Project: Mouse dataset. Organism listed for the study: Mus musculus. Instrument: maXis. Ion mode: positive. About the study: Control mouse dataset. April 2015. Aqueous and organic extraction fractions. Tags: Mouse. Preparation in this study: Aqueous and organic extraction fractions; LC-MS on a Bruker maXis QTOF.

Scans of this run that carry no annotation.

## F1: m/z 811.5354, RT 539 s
[93.052,1]
[129.102,2]
[175.146,2]
[194.091,1]
[241.079,1]
[306.094,2]
[308.166,2]
[322.681,2]
[328.889,2]
[455.979,2]
[528.958,2]
[549.793,2]
[613.265,1]
[630.342,2]
[633.324,2]
[644.825,1]
[662.573,2]
[663.680,1]
[675.923,1]
[758.722,1]
[804.341,2]
[811.539,100]

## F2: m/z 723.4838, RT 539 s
[323.229,1]
[371.173,1]
[406.215,1]
[414.702,1]
[451.190,1]
[490.369,1]
[494.397,1]
[496.191,1]
[505.893,1]
[521.387,1]
[529.965,1]
[542.454,1]
[563.334,1]
[604.328,1]
[606.914,1]
[615.989,1]
[622.031,1]
[644.005,1]
[682.786,1]
[690.818,1]
[693.373,1]
[723.484,100]

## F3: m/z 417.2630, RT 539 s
[101.948,15]
[132.041,16]
[189.047,20]
[191.905,15]
[214.093,15]
[218.910,14]
[255.930,15]
[258.986,15]
[262.886,14]
[295.956,18]
[296.203,14]
[299.959,19]
[317.973,16]
[320.049,16]
[331.214,15]
[351.872,17]
[390.907,15]
[392.242,19]
[394.239,15]
[414.749,30]
[415.302,100]
[417.264,92]

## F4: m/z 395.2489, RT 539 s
[130.996,25]
[155.065,26]
[181.935,26]
[195.920,25]
[205.921,28]
[233.063,26]
[239.872,31]
[252.952,26]
[258.119,29]
[258.906,28]
[274.974,27]
[275.935,30]
[288.945,25]
[292.907,26]
[293.892,28]
[315.663,26]
[316.902,26]
[348.219,28]
[356.884,26]
[372.201,26]
[392.743,30]
[395.249,100]

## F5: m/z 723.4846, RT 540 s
[187.099,1]
[501.873,1]
[529.956,1]
[556.947,1]
[579.294,1]
[644.027,1]
[656.103,1]
[723.485,100]

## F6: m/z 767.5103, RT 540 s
[136.076,1]
[139.046,1]
[149.075,1]
[328.922,1]
[347.755,1]
[397.839,1]
[417.923,2]
[421.874,1]
[426.264,1]
[464.913,1]
[477.185,1]
[496.271,1]
[497.713,1]
[509.041,1]
[519.956,1]
[530.749,1]
[559.086,1]
[591.520,1]
[641.342,1]
[656.363,1]
[660.618,1]
[767.511,100]

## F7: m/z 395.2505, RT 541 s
[148.977,52]
[149.082,44]
[186.976,40]
[188.919,40]
[219.081,40]
[219.913,48]
[220.950,41]
[224.974,55]
[228.110,50]
[229.100,48]
[248.961,40]
[254.874,48]
[277.097,44]
[294.152,47]
[300.929,48]
[331.341,41]
[333.953,43]
[371.886,43]
[380.040,41]
[392.238,43]
[392.731,77]
[395.251,100]

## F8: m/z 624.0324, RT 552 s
[393.971,4]
[415.972,2]
[455.987,3]
[475.996,3]
[477.990,7]
[540.005,13]
[541.010,3]
[558.018,3]
[622.030,100]
[624.035,4]

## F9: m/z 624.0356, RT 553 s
[393.972,2]
[413.978,2]
[415.971,2]
[455.985,2]
[475.991,3]
[477.991,5]
[540.008,14]
[558.014,5]
[622.030,100]
[624.030,3]

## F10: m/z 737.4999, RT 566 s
[135.004,18]
[136.072,58]
[184.103,17]
[280.162,16]
[332.091,14]
[359.895,13]
[369.170,18]
[387.961,16]
[393.970,18]
[394.065,15]
[414.083,15]
[495.792,13]
[522.378,14]
[549.962,14]
[558.084,16]
[572.960,15]
[589.334,13]
[612.967,15]
[622.027,19]
[644.008,46]
[645.005,22]
[737.498,100]

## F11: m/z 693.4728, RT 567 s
[166.092,6]
[179.021,6]
[207.783,7]
[218.928,6]
[292.965,6]
[368.295,7]
[377.983,6]
[408.899,7]
[432.346,6]
[434.912,6]
[440.382,8]
[502.417,7]
[506.086,6]
[522.301,6]
[532.020,6]
[534.939,7]
[545.444,6]
[587.427,7]
[588.445,7]
[622.036,7]
[629.154,6]
[693.471,100]

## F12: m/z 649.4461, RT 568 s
[192.081,10]
[263.974,9]
[267.026,9]
[361.025,9]
[393.860,9]
[396.372,11]
[411.410,10]
[425.200,10]
[459.424,9]
[461.243,10]
[461.367,10]
[484.464,9]
[488.204,9]
[512.189,9]
[512.252,9]
[519.022,10]
[522.933,9]
[526.494,9]
[540.079,9]
[554.494,9]
[622.027,10]
[649.449,100]

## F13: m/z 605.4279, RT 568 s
[84.090,13]
[170.903,9]
[283.035,11]
[291.030,9]
[294.913,9]
[312.042,9]
[312.989,11]
[339.165,9]
[372.232,10]
[377.391,10]
[381.159,11]
[382.952,9]
[394.946,14]
[422.778,9]
[423.229,12]
[430.478,10]
[434.451,10]
[459.360,9]
[516.020,11]
[521.710,10]
[561.918,10]
[605.419,100]

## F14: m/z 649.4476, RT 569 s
[155.011,8]
[208.961,8]
[314.152,7]
[335.196,10]
[346.987,9]
[405.958,10]
[413.099,9]
[448.265,8]
[473.025,8]
[476.981,8]
[499.304,8]
[504.967,8]
[507.879,8]
[525.147,9]
[541.324,8]
[543.957,10]
[546.797,9]
[550.979,8]
[554.362,9]
[563.533,9]
[565.647,9]
[649.446,100]

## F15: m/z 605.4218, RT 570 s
[266.883,9]
[268.958,9]
[298.960,11]
[323.390,12]
[338.062,9]
[339.841,9]
[348.397,9]
[356.866,10]
[361.066,9]
[377.952,11]
[387.941,9]
[399.047,9]
[399.962,9]
[424.860,10]
[428.370,9]
[446.930,10]
[451.198,9]
[466.700,12]
[477.755,10]
[483.457,10]
[488.415,11]
[605.422,100]

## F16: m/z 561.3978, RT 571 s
[149.021,8]
[230.020,9]
[254.102,9]
[312.236,9]
[313.351,8]
[331.265,11]
[331.877,8]
[358.367,8]
[358.850,9]
[359.095,8]
[375.156,9]
[377.066,9]
[387.420,11]
[403.028,9]
[404.352,11]
[441.072,8]
[457.928,8]
[459.394,8]
[475.873,8]
[523.393,9]
[559.849,9]
[561.397,100]

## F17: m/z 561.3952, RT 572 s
[135.006,7]
[145.976,6]
[233.930,6]
[242.940,7]
[312.975,6]
[317.952,6]
[350.917,7]
[369.003,7]
[372.839,7]
[380.405,7]
[401.934,7]
[405.789,7]
[406.376,7]
[428.902,7]
[438.468,6]
[452.506,6]
[455.483,6]
[461.846,6]
[496.040,6]
[499.935,6]
[534.042,6]
[561.395,100]

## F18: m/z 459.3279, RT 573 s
[161.984,7]
[202.958,7]
[242.014,7]
[243.922,8]
[246.068,8]
[276.875,8]
[281.935,8]
[308.212,7]
[330.990,8]
[349.010,8]
[359.956,8]
[361.982,7]
[367.448,8]
[370.054,7]
[371.035,8]
[371.956,9]
[379.152,11]
[398.181,8]
[412.844,7]
[416.289,8]
[450.877,9]
[459.331,100]

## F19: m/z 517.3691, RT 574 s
[98.976,5]
[160.919,5]
[197.016,6]
[256.115,5]
[276.971,5]
[277.021,5]
[306.297,5]
[307.035,5]
[338.927,5]
[346.909,5]
[349.967,5]
[350.909,5]
[363.783,5]
[366.967,5]
[368.933,6]
[371.436,6]
[375.310,5]
[388.440,5]
[414.354,5]
[430.305,6]
[430.916,5]
[517.371,100]

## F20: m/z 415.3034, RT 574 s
[104.948,11]
[118.930,10]
[131.002,15]
[158.946,11]
[188.949,9]
[215.891,10]
[227.972,11]
[233.979,11]
[238.875,11]
[242.934,10]
[249.866,10]
[268.919,10]
[294.896,12]
[301.910,9]
[314.032,13]
[316.099,10]
[320.908,10]
[357.178,10]
[362.104,11]
[363.043,10]
[369.063,10]
[415.299,100]

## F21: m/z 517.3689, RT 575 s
[188.001,13]
[206.946,10]
[212.883,10]
[224.941,10]
[246.980,11]
[248.920,11]
[276.945,10]
[280.997,10]
[346.913,10]
[370.954,10]
[389.904,10]
[390.863,9]
[392.064,11]
[406.099,10]
[408.967,11]
[414.982,14]
[421.262,10]
[426.165,10]
[462.389,10]
[463.884,10]
[489.762,11]
[517.368,100]

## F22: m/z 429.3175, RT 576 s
[131.003,7]
[165.882,7]
[192.926,9]
[208.947,9]
[234.972,8]
[236.947,8]
[240.993,8]
[243.896,8]
[244.920,7]
[270.884,8]
[271.969,11]
[281.855,8]
[281.878,8]
[285.159,9]
[285.956,8]
[292.914,7]
[309.338,8]
[323.888,8]
[326.878,7]
[326.929,10]
[365.349,8]
[429.320,100]

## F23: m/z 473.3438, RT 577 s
[62.899,8]
[219.028,8]
[222.960,8]
[232.899,9]
[238.976,8]
[245.023,8]
[256.972,8]
[258.925,8]
[281.023,8]
[306.934,9]
[307.311,7]
[314.203,7]
[338.908,8]
[339.935,8]
[340.970,8]
[346.972,9]
[372.885,9]
[387.922,9]
[408.702,8]
[419.776,8]
[445.833,7]
[473.344,100]

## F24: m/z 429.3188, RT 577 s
[171.966,5]
[177.008,5]
[183.970,4]
[191.072,4]
[191.912,4]
[194.100,5]
[209.900,4]
[214.965,4]
[244.951,5]
[249.954,6]
[253.912,4]
[260.934,5]
[280.963,5]
[291.866,5]
[292.914,4]
[331.029,5]
[336.916,5]
[345.095,4]
[355.258,6]
[360.855,5]
[360.938,5]
[429.317,100]

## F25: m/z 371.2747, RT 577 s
[160.926,10]
[166.989,12]
[203.971,11]
[214.868,12]
[215.918,11]
[218.075,12]
[228.964,10]
[245.949,10]
[246.849,11]
[250.978,11]
[264.997,11]
[269.882,10]
[270.976,10]
[286.963,11]
[298.912,12]
[304.887,10]
[311.943,10]
[317.047,14]
[343.245,12]
[355.955,10]
[366.887,10]
[371.277,100]

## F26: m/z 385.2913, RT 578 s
[113.907,9]
[126.975,9]
[131.003,18]
[179.994,9]
[184.941,10]
[211.854,10]
[232.923,9]
[232.977,10]
[238.983,9]
[244.820,10]
[246.877,8]
[248.835,8]
[263.070,9]
[268.901,14]
[276.041,8]
[277.919,11]
[288.956,10]
[298.904,10]
[322.882,10]
[327.959,9]
[373.946,8]
[385.290,100]

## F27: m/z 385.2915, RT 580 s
[107.063,10]
[130.994,9]
[136.911,9]
[140.915,11]
[149.138,10]
[156.962,10]
[185.206,10]
[193.978,11]
[210.940,10]
[216.133,10]
[221.978,11]
[236.889,9]
[237.119,11]
[237.858,10]
[241.955,10]
[243.943,11]
[251.940,10]
[258.973,11]
[259.890,12]
[276.959,9]
[312.913,12]
[385.289,100]

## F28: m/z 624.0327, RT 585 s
[393.971,6]
[415.970,3]
[455.987,4]
[475.994,3]
[477.992,6]
[540.006,13]
[558.018,5]
[622.029,100]
[624.033,3]

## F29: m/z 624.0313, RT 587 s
[331.955,3]
[393.967,3]
[455.991,4]
[475.993,3]
[477.989,6]
[540.006,13]
[541.005,3]
[558.015,6]
[622.029,100]
[624.034,3]

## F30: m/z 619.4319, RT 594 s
[125.993,11]
[245.935,11]
[269.935,8]
[287.947,12]
[289.943,11]
[290.006,7]
[291.941,8]
[329.960,7]
[331.955,13]
[351.959,13]
[393.970,27]
[413.974,21]
[415.974,13]
[455.990,26]
[457.979,8]
[475.992,20]
[477.992,43]
[540.004,100]
[541.007,12]
[558.019,40]
[602.019,8]
[619.441,16]

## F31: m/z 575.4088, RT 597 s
[136.986,12]
[215.128,13]
[247.948,13]
[266.886,16]
[293.176,12]
[305.920,13]
[320.947,13]
[328.024,12]
[363.043,14]
[369.095,13]
[375.781,13]
[393.204,12]
[408.026,13]
[432.019,14]
[434.932,14]
[434.970,13]
[457.519,14]
[498.281,12]
[500.892,14]
[547.607,14]
[558.555,13]
[575.413,100]

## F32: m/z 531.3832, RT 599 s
[246.983,13]
[292.274,10]
[292.880,11]
[305.861,11]
[316.984,10]
[321.385,10]
[321.949,10]
[324.920,11]
[348.026,12]
[358.925,10]
[388.396,10]
[388.832,10]
[388.965,11]
[391.399,10]
[391.867,14]
[418.366,10]
[418.932,11]
[420.669,12]
[451.076,10]
[489.330,10]
[514.069,11]
[531.383,100]

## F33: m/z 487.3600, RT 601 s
[202.014,11]
[244.988,11]
[276.911,12]
[310.929,12]
[318.978,12]
[325.968,11]
[331.924,11]
[334.918,13]
[337.882,12]
[339.938,11]
[342.862,14]
[347.862,13]
[347.959,12]
[367.764,11]
[370.379,12]
[379.927,13]
[407.873,11]
[413.042,12]
[418.232,12]
[437.010,11]
[453.997,13]
[487.356,100]

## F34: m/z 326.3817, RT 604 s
[184.206,7]
[186.222,58]
[187.225,7]
[326.380,100]

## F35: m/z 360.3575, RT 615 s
[119.085,100]
[119.151,12]
[120.099,13]
[149.011,11]
[162.918,12]
[178.981,11]
[184.204,40]
[184.938,11]
[186.222,11]
[192.870,12]
[206.875,11]
[215.920,12]
[220.891,10]
[223.912,13]
[226.948,11]
[232.954,10]
[242.275,11]
[248.750,12]
[249.976,11]
[267.973,11]
[268.298,19]
[279.900,10]

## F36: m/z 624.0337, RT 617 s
[331.955,3]
[393.970,3]
[413.978,2]
[415.974,3]
[455.989,3]
[475.995,4]
[477.990,7]
[540.007,13]
[541.010,2]
[558.019,6]
[622.028,100]

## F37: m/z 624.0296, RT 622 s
[393.968,3]
[413.974,3]
[455.990,3]
[475.997,4]
[477.989,5]
[540.004,10]
[541.007,3]
[558.016,4]
[622.029,100]
[624.031,3]

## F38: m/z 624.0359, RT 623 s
[393.971,4]
[413.977,4]
[455.990,3]
[475.992,3]
[477.988,4]
[540.005,12]
[558.017,4]
[622.029,100]

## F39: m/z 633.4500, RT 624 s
[115.036,9]
[184.076,10]
[226.930,9]
[248.970,10]
[327.047,9]
[359.140,9]
[362.834,12]
[384.659,9]
[427.185,10]
[428.972,11]
[433.331,10]
[435.455,11]
[446.846,11]
[453.174,9]
[455.019,10]
[464.368,10]
[490.131,9]
[496.297,10]
[496.528,14]
[519.339,10]
[529.054,10]
[633.451,100]

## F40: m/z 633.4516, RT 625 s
[285.878,12]
[302.013,11]
[376.278,11]
[404.352,12]
[405.040,11]
[409.036,11]
[428.836,11]
[430.069,11]
[447.873,12]
[448.872,11]
[453.522,11]
[479.989,11]
[495.433,11]
[495.996,11]
[514.854,11]
[522.505,11]
[531.414,12]
[563.920,11]
[566.665,12]
[576.896,12]
[581.859,11]
[633.453,100]

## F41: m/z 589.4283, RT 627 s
[102.067,11]
[194.957,11]
[251.801,10]
[315.352,14]
[322.396,13]
[323.011,10]
[361.324,12]
[384.394,12]
[404.448,11]
[422.881,10]
[447.149,10]
[449.999,11]
[455.869,11]
[460.803,10]
[470.103,10]
[474.225,10]
[488.423,14]
[501.222,12]
[505.894,10]
[560.499,11]
[578.370,11]
[589.427,100]

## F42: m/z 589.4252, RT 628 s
[151.008,9]
[215.978,9]
[291.957,10]
[354.943,9]
[359.699,9]
[365.942,12]
[368.891,11]
[369.935,9]
[371.077,11]
[410.264,9]
[412.383,9]
[420.261,10]
[435.875,9]
[467.406,10]
[479.544,9]
[495.903,10]
[499.001,9]
[499.864,9]
[503.863,9]
[503.953,10]
[546.341,9]
[589.422,100]

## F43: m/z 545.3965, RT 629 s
[213.180,10]
[229.929,11]
[244.914,12]
[316.091,11]
[351.790,9]
[374.170,9]
[395.433,12]
[396.387,14]
[406.022,9]
[415.976,12]
[429.842,10]
[435.227,10]
[438.893,12]
[461.307,10]
[470.034,9]
[476.390,11]
[477.007,11]
[503.707,10]
[507.000,9]
[508.363,10]
[525.822,9]
[545.401,100]

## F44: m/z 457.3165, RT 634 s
[101.072,81]
[172.951,81]
[196.910,81]
[204.904,83]
[229.920,80]
[254.096,93]
[269.990,96]
[273.195,99]
[274.967,96]
[283.937,88]
[296.964,94]
[299.952,81]
[310.876,96]
[328.388,87]
[331.214,91]
[336.878,90]
[337.975,86]
[338.088,100]
[342.902,83]
[346.928,81]
[357.009,94]
[403.867,90]

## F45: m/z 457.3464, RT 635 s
[166.989,11]
[229.953,8]
[238.896,10]
[249.875,9]
[249.951,14]
[256.934,8]
[264.913,11]
[278.859,9]
[279.900,9]
[286.933,9]
[297.194,9]
[314.921,9]
[325.818,9]
[331.066,9]
[331.914,11]
[345.887,10]
[350.395,11]
[351.954,9]
[415.270,9]
[425.500,10]
[443.323,9]
[457.344,100]

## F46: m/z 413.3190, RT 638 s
[131.005,11]
[152.892,11]
[165.882,10]
[169.006,11]
[179.183,10]
[180.098,10]
[189.015,11]
[196.944,10]
[201.992,13]
[227.996,11]
[230.956,12]
[248.964,11]
[260.979,10]
[275.935,10]
[298.946,14]
[319.206,13]
[340.919,14]
[341.897,10]
[343.976,12]
[344.020,11]
[357.900,11]
[413.321,100]

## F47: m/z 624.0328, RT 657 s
[331.951,2]
[351.962,3]
[393.967,2]
[413.979,3]
[415.971,2]
[455.987,3]
[475.997,4]
[477.988,5]
[540.006,13]
[541.014,2]
[558.018,8]
[622.029,100]
[624.037,3]

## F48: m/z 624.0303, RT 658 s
[351.962,2]
[393.970,3]
[413.976,2]
[455.987,4]
[475.988,3]
[477.989,5]
[540.005,14]
[541.012,2]
[558.014,6]
[622.029,100]
[624.032,5]

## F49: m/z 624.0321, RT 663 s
[331.952,3]
[351.960,2]
[393.969,4]
[413.975,3]
[415.971,2]
[455.984,2]
[475.994,4]
[477.988,6]
[540.006,16]
[558.015,5]
[622.030,100]

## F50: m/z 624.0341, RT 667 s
[331.953,2]
[393.971,6]
[395.962,3]
[413.973,3]
[415.971,4]
[455.988,3]
[475.995,4]
[477.986,5]
[540.006,16]
[541.010,3]
[558.018,5]
[622.029,100]
[624.034,3]

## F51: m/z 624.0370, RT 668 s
[393.970,3]
[413.977,2]
[415.975,2]
[455.988,2]
[475.995,2]
[477.990,5]
[540.004,14]
[541.012,3]
[558.012,6]
[622.029,100]
[624.029,4]

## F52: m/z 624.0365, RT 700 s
[331.954,2]
[393.971,4]
[415.976,3]
[455.986,3]
[475.991,3]
[477.986,5]
[540.005,13]
[541.014,2]
[558.013,5]
[622.029,100]
[624.033,3]

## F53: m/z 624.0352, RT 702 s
[393.971,4]
[413.975,2]
[415.975,3]
[455.986,2]
[475.993,3]
[477.988,6]
[540.005,12]
[558.017,5]
[622.029,100]
[624.029,3]

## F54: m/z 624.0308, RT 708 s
[289.945,2]
[331.951,3]
[393.969,5]
[413.976,2]
[455.985,4]
[475.992,4]
[477.989,5]
[540.005,13]
[558.015,5]
[622.029,100]
[624.038,3]

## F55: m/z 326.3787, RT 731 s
[100.962,8]
[103.073,10]
[112.989,8]
[134.948,9]
[152.917,9]
[165.114,8]
[186.225,34]
[187.221,15]
[195.898,8]
[201.184,9]
[203.957,10]
[215.886,8]
[217.878,10]
[219.022,9]
[230.811,8]
[233.918,9]
[237.956,8]
[238.085,9]
[250.899,9]
[261.098,9]
[310.312,10]
[326.377,100]

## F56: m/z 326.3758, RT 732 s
[136.918,8]
[157.913,7]
[160.094,7]
[168.983,11]
[169.205,7]
[185.878,7]
[186.219,51]
[192.873,7]
[202.966,9]
[205.129,8]
[220.870,7]
[243.871,8]
[253.903,9]
[253.979,9]
[260.863,8]
[267.276,9]
[282.851,8]
[287.921,7]
[292.924,8]
[306.251,8]
[324.185,7]
[326.377,100]

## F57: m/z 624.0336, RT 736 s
[331.958,2]
[351.960,3]
[393.971,3]
[413.975,2]
[415.967,3]
[455.989,4]
[475.993,3]
[477.988,5]
[540.004,11]
[558.016,4]
[622.029,100]

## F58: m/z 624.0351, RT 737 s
[331.953,4]
[393.971,3]
[413.974,4]
[415.973,3]
[455.989,3]
[475.994,2]
[477.988,6]
[540.003,11]
[541.008,4]
[558.015,4]
[622.028,100]
[624.030,3]

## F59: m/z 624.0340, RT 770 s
[331.951,3]
[351.961,3]
[393.969,4]
[413.979,3]
[415.969,3]
[455.987,2]
[475.996,5]
[477.987,7]
[540.005,17]
[541.005,3]
[558.017,5]
[622.028,100]
[624.034,4]

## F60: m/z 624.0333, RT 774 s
[291.936,2]
[351.958,3]
[393.970,4]
[413.978,3]
[455.989,3]
[475.993,4]
[477.989,6]
[540.004,12]
[558.014,5]
[622.029,100]
[624.032,5]

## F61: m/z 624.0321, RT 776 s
[393.971,3]
[413.974,2]
[455.989,4]
[475.991,2]
[477.987,5]
[540.006,18]
[541.012,2]
[558.017,5]
[622.029,100]
[624.033,3]

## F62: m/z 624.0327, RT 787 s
[393.968,3]
[413.976,3]
[415.972,3]
[455.990,2]
[475.991,3]
[477.987,4]
[540.008,10]
[541.011,3]
[558.014,6]
[622.028,100]
[624.028,3]

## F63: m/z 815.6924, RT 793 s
[97.061,9]
[107.965,8]
[111.077,10]
[132.995,11]
[184.072,100]
[207.997,9]
[231.156,9]
[247.891,8]
[274.872,10]
[301.204,9]
[342.776,9]
[345.273,9]
[374.266,9]
[380.246,9]
[418.802,8]
[461.068,9]
[533.885,9]
[538.965,9]
[582.983,9]
[591.496,9]
[627.537,9]
[633.674,9]
